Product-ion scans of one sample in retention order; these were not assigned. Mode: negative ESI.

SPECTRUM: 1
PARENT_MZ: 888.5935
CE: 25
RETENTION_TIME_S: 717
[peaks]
x=78.9174 y=999
x=104.9520 y=44

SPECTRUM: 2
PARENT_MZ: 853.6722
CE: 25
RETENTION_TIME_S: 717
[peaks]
x=97.4765 y=869
x=164.5095 y=930
x=227.5398 y=625
x=395.3117 y=620
x=575.3360 y=999
x=729.5986 y=667

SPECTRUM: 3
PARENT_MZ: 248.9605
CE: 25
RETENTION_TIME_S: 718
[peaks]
x=112.9844 y=999

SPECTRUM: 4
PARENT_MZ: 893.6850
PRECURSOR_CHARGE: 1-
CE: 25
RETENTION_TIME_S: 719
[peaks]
x=80.9146 y=466
x=83.0231 y=859
x=84.0071 y=999
x=223.1959 y=402
x=525.2607 y=440
x=646.6140 y=883

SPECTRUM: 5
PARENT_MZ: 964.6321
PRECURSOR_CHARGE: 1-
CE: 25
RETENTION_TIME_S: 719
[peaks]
x=112.9844 y=999
x=180.9716 y=73

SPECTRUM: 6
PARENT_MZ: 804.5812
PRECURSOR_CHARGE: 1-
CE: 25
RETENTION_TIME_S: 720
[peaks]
x=100.9323 y=286
x=115.9195 y=999
x=130.9290 y=41
x=158.9747 y=834
x=229.8399 y=52
x=255.2331 y=143
x=281.2488 y=315
x=357.2798 y=44
x=634.5009 y=42
x=744.5484 y=127

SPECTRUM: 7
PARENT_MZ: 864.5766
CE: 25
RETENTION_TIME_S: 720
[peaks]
x=78.9173 y=149
x=80.9154 y=999
x=301.2196 y=53

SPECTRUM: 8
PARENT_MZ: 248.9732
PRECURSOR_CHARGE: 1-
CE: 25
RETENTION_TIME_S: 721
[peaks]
x=112.9844 y=22
x=248.9732 y=999

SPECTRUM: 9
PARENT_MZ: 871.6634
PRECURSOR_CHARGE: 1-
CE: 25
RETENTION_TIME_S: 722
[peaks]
x=78.9571 y=794
x=96.9587 y=738
x=321.3904 y=656
x=355.8651 y=666
x=361.2407 y=726
x=365.3401 y=919
x=474.5134 y=748
x=553.3799 y=813
x=639.5804 y=946
x=706.7115 y=774
x=784.6019 y=942
x=799.3030 y=829
x=811.6475 y=999

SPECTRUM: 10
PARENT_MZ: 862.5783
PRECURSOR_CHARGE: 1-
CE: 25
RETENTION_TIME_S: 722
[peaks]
x=78.9174 y=999
x=547.6395 y=45
x=802.6753 y=124
x=804.7367 y=47
x=835.9003 y=49

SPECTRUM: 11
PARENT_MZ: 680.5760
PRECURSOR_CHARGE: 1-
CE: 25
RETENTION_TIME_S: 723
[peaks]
x=90.3684 y=342
x=97.4768 y=999
x=97.4826 y=569
x=237.3734 y=276
x=281.1396 y=289
x=411.2859 y=330
x=524.2460 y=383

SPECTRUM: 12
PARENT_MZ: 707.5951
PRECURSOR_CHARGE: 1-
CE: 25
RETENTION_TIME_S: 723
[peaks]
x=83.2305 y=237
x=97.4795 y=999
x=105.6405 y=235
x=109.2393 y=226
x=112.7886 y=246
x=120.2334 y=224
x=157.2169 y=234
x=193.4734 y=238
x=307.9806 y=238
x=361.3416 y=258

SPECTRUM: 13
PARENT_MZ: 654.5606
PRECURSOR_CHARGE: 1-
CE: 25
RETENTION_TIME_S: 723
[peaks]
x=163.0106 y=999
x=479.2956 y=885
x=556.4515 y=917

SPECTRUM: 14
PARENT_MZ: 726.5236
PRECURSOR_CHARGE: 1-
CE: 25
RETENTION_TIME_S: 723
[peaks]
x=78.9170 y=96
x=80.9154 y=999
x=186.8665 y=41

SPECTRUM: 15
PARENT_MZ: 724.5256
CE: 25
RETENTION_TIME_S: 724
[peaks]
x=78.9174 y=999
x=231.9466 y=43
x=256.7316 y=43
x=303.7248 y=44
x=460.7920 y=43
x=700.8644 y=51

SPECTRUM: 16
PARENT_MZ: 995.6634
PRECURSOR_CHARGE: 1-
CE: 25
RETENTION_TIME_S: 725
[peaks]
x=112.9843 y=999
x=132.8953 y=50
x=180.9732 y=90
x=799.6599 y=170

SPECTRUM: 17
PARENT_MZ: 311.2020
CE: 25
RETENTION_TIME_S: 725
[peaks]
x=80.9466 y=47
x=140.0206 y=55
x=146.9603 y=96
x=149.0958 y=116
x=174.9554 y=788
x=311.1996 y=999

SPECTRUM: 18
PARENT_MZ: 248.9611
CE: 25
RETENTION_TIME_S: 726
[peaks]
x=112.9843 y=999

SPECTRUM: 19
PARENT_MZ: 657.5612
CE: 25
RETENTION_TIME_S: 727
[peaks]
x=102.0286 y=789
x=178.8319 y=950
x=182.0619 y=789
x=575.8350 y=999

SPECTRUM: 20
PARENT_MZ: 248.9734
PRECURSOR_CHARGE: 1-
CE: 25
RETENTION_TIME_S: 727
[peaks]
x=112.9844 y=18
x=248.9732 y=999

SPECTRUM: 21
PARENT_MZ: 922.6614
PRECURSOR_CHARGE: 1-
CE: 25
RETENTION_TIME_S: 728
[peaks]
x=112.9843 y=999

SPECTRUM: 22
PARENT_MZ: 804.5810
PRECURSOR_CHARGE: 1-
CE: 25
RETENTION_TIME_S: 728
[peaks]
x=91.9825 y=129
x=100.9323 y=275
x=104.8614 y=113
x=115.9196 y=999
x=116.9374 y=127
x=158.9745 y=755
x=237.9331 y=129
x=255.2328 y=481
x=281.2484 y=912
x=357.2841 y=151
x=455.4608 y=118
x=472.0452 y=127
x=551.3531 y=133
x=676.9348 y=160
x=744.5524 y=306

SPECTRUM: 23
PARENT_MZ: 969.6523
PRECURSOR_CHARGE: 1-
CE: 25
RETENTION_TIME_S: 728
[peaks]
x=100.9318 y=282
x=112.9842 y=967
x=115.9196 y=999
x=116.9195 y=260
x=155.9796 y=133
x=158.9750 y=785
x=159.9757 y=319
x=348.9541 y=159
x=676.7365 y=155

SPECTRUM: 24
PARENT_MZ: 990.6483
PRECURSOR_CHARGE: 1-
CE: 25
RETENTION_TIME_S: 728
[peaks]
x=78.9576 y=60
x=112.9844 y=999
x=180.9724 y=92
x=373.8360 y=70
x=635.6747 y=68
x=676.7354 y=77
x=830.6537 y=87
x=928.0594 y=68

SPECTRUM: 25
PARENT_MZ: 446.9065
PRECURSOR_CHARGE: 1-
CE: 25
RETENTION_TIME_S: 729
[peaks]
x=102.1000 y=110
x=174.9555 y=999
x=219.2699 y=92
x=242.9432 y=279
x=355.3578 y=97
x=370.2113 y=97

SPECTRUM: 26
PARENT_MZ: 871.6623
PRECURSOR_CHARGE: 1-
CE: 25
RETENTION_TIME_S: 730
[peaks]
x=78.7742 y=121
x=97.4805 y=558
x=152.9948 y=138
x=811.6684 y=999

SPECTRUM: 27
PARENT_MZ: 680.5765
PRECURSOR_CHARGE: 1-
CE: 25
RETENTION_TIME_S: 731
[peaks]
x=168.5694 y=838
x=178.2509 y=999
x=259.0738 y=832
x=305.5688 y=867
x=406.3859 y=828

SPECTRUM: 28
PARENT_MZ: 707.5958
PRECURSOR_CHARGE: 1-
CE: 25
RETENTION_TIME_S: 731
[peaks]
x=127.8721 y=985
x=147.8993 y=986
x=239.9616 y=999
x=355.8223 y=980
x=461.9182 y=947

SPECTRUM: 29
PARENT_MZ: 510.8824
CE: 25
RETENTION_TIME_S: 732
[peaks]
x=102.9550 y=999
x=185.1346 y=224
x=217.0481 y=239
x=293.1631 y=253

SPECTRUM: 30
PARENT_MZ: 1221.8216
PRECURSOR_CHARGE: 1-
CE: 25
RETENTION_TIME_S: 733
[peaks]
x=262.0952 y=202
x=353.1126 y=210
x=374.6685 y=256
x=511.1089 y=233
x=925.5517 y=266
x=1123.2012 y=248
x=1175.8136 y=999

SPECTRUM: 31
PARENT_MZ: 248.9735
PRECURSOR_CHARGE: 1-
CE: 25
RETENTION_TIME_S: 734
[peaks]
x=112.9844 y=19
x=248.9732 y=999

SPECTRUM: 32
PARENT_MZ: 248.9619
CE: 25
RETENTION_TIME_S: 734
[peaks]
x=112.9843 y=999

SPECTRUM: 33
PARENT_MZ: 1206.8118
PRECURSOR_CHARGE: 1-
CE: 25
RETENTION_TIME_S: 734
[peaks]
x=89.0226 y=662
x=101.0228 y=490
x=113.0228 y=379
x=143.0341 y=458
x=147.1345 y=254
x=161.0447 y=640
x=179.0555 y=603
x=221.0663 y=683
x=472.0703 y=251
x=591.2042 y=346
x=836.6852 y=380
x=1160.7932 y=999
x=1172.3988 y=370
x=1191.7350 y=353

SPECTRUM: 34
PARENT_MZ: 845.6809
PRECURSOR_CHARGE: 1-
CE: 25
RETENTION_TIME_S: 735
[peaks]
x=78.9572 y=47
x=152.9955 y=48
x=168.0426 y=139
x=322.6541 y=46
x=339.3271 y=58
x=509.5424 y=40
x=785.6533 y=999

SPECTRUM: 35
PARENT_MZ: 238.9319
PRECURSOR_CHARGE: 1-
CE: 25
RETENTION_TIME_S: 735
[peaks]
x=102.9555 y=999
x=195.1377 y=77

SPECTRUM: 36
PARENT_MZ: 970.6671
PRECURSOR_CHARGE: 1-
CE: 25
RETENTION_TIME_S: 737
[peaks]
x=100.9324 y=275
x=115.9195 y=999
x=158.9746 y=795

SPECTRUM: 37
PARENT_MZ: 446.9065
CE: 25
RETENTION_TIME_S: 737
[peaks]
x=88.8429 y=140
x=174.9552 y=999
x=225.7698 y=137
x=242.9425 y=436

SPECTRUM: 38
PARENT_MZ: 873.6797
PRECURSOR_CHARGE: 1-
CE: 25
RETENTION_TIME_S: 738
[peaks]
x=89.8043 y=289
x=91.8259 y=301
x=97.4761 y=999
x=442.8047 y=296
x=494.2782 y=335
x=624.8208 y=337

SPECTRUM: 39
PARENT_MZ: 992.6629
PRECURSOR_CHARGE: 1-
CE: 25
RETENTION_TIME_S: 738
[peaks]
x=112.9844 y=999
x=180.9720 y=107

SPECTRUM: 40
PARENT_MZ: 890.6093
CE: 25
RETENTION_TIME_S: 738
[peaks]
x=78.9174 y=999
x=327.2332 y=52

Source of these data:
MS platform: Thermo Q Exactive Orbitrap
Preparation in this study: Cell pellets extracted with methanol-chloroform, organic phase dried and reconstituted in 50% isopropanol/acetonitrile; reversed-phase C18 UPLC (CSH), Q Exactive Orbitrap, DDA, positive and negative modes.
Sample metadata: run type: pooled QC; method: negative ion mode; sample source: Renal cancer cells (RCC4) Factor Value[Ion; material: Renal cancer cells (RCC4)
Study: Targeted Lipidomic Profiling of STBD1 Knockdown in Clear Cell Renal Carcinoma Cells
